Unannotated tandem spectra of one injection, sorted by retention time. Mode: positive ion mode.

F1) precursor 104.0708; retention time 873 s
62.930:999 60.082:601 58.066:589

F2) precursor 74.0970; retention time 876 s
74.097:999 56.050:185 57.034:42 57.046:37 57.054:12 52.958:9 59.053:8

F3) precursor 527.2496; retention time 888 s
191.076:999 527.251:212 359.163:107

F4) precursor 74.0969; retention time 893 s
74.097:999 56.050:263 57.034:65 57.053:19 57.046:18 70.353:15 53.660:14 62.198:13

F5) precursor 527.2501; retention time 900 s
191.076:999 527.251:206 359.163:130 210.958:12

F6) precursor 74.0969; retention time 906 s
74.097:999 56.050:209 57.034:48 57.054:21 57.045:17

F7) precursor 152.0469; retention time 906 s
152.047:999 58.066:359 59.074:308 74.024:16 71.063:13

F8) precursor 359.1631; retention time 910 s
191.076:999 359.165:175

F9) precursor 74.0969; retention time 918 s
74.097:999 56.050:227 57.034:60 57.045:22 57.053:14 60.705:13 53.750:11 69.575:11

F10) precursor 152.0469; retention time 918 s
152.047:999 58.066:392 59.074:310 134.060:18 124.075:13 70.948:12 53.001:11

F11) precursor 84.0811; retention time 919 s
84.081:999 56.050:195 67.055:33 55.055:21 69.058:6

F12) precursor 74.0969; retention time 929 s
74.097:999 56.050:193 57.034:46 57.045:23 57.053:11 59.362:11 64.449:11

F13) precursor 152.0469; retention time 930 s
152.047:999 58.066:320 59.074:250

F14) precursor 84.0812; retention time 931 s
84.081:999 56.050:202 67.055:30 55.055:8 69.058:6

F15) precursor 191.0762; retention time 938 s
191.076:999 84.081:145 130.086:105 174.077:48 149.097:28

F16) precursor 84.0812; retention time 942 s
84.081:999 56.050:213 67.055:31 69.058:10 82.065:8

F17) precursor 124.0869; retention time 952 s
124.087:999 119.019:826 101.009:138 83.061:82 79.055:42 67.073:36 94.127:36

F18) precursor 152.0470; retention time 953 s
152.047:999 58.066:400 59.074:325 110.060:26 135.056:23 134.060:23 110.990:20 124.075:17 87.892:12

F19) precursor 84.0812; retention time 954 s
84.081:999 56.050:272 67.055:17 55.055:11

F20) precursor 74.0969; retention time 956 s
74.097:999 56.050:424 57.034:103 57.045:17 57.054:16 54.815:13 52.278:11

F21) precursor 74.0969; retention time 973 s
74.097:999 56.050:435 57.034:89 57.045:20 57.054:16

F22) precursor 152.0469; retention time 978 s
152.047:999 58.066:338 59.074:307 134.060:20 95.061:15 124.075:13 75.056:9

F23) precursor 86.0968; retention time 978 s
86.097:999 69.070:101 58.066:29 69.034:26

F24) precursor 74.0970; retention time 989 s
74.097:999 56.050:329 57.034:68 57.045:14

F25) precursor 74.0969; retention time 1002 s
74.097:999 56.050:293 57.034:70 57.053:23 57.045:19

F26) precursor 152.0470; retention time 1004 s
152.047:999 58.066:403 59.074:377 134.060:28 107.060:19 50.925:19 124.086:19

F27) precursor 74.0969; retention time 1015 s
74.097:999 56.050:241 57.034:47 57.053:25 57.045:20

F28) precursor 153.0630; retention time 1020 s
135.091:999 153.064:973 129.932:259 103.924:168

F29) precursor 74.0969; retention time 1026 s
74.097:999 56.050:166 57.045:27 57.034:22 71.770:12 64.531:12 69.142:12 56.309:11

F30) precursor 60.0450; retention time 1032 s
60.045:999 60.064:459 60.059:127 58.714:10

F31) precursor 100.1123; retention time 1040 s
83.086:999 55.055:470 100.112:99 56.925:47

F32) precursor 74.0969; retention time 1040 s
74.097:999 56.050:126 57.046:24 57.034:21 57.054:15 71.453:13 52.490:13

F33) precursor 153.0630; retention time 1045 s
153.064:999 135.091:833 129.932:198 136.049:135

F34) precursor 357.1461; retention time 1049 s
357.146:999 207.760:110 242.831:20

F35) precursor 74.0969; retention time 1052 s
74.097:999 56.050:124 57.034:41 57.045:21

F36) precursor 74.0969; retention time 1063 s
74.097:999 56.050:111 57.045:31 57.034:11 57.070:8

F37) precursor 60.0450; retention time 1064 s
60.045:999 52.339:12

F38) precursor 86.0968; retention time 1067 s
86.097:999 69.071:111 71.689:24 67.523:21

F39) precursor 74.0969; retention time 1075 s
74.097:999 56.050:100 57.034:18 57.045:15 57.071:11 62.921:8 57.054:8

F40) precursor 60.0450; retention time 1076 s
60.045:999 51.242:11

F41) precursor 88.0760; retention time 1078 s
88.076:999 70.066:484 61.039:38

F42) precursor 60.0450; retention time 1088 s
60.045:999 58.089:12 53.427:11 50.293:11 51.868:11

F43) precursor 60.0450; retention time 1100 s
60.045:999 60.064:525 60.058:127

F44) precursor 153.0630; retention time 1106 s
153.064:999 129.933:185 136.051:162 135.092:153 110.085:111 71.028:93

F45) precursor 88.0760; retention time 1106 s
88.076:999 70.066:553 72.998:57 69.906:32

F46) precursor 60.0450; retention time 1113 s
60.045:999 60.064:543 60.058:160

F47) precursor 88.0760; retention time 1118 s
88.076:999 70.066:471

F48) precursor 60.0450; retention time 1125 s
60.045:999 56.280:11

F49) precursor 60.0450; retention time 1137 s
60.045:999 60.064:583 60.058:174

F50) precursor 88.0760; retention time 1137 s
88.076:999 70.066:383 72.998:46 81.900:40 52.954:33

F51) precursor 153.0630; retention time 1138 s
153.064:999 135.091:229 111.092:157 136.050:157 93.071:123

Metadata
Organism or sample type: Homo sapiens
MS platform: Q-Exactive HF
Time: after training
Treatment: after mindfulness training
Dataset: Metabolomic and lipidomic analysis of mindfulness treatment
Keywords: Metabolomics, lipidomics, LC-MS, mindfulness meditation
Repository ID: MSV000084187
